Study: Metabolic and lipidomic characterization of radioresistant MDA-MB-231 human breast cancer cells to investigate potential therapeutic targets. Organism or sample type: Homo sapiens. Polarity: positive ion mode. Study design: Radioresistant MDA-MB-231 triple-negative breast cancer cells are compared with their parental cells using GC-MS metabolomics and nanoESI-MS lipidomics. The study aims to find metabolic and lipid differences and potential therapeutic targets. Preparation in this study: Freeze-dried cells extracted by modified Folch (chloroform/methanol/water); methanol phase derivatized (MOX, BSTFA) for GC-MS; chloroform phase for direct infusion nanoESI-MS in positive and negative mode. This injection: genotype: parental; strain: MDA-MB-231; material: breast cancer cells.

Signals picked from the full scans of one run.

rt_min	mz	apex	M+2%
0.30	1074.6	9.5e3	-
0.30	641.2	1.7e4	-
0.30	985.6	1.6e4	-
0.30	807.3	1.6e4	-
0.30	1072.8	1.5e4	-
0.30	704.1	1.4e4	-
0.30	986.1	1.3e4	-
0.30	1044.2	1.3e4	-
0.30	1053.4	1.2e4	-
0.30	1086.1	1.2e4	-
0.30	827.1	1.2e4	-
0.30	657.0	1.1e4	-
0.30	654.9	1.1e4	-
0.30	693.1	9.8e3	-
0.30	687.1	9.5e3	-
0.31	585.1	2.1e4	-
0.31	824.4	2.0e4	-
0.31	815.7	1.9e4	-
0.31	684.3	1.7e4	-
0.31	821.6	1.7e4	-
0.31	628.9	1.7e4	-
0.31	754.5	1.5e4	-
0.31	605.6	1.5e4	-
0.31	983.3	1.5e4	-
0.31	793.4	1.4e4	-
0.31	1105.0	1.3e4	-
0.31	945.4	1.0e4	-
0.31	848.6	9.7e3	-
0.31	1109.6	9.3e3	-
0.31	825.3	1.7e4	-
0.31	613.2	1.6e4	-
0.31	763.3	1.5e4	-
0.31	480.6	1.5e4	-
0.31	533.4	1.5e4	-
0.31	1069.8	1.4e4	-
0.31	894.4	1.2e4	-
0.31	903.5	1.1e4	-
0.31	1036.9	1.8e4	-
0.31	684.0	1.8e4	-
0.31	840.8	1.8e4	-
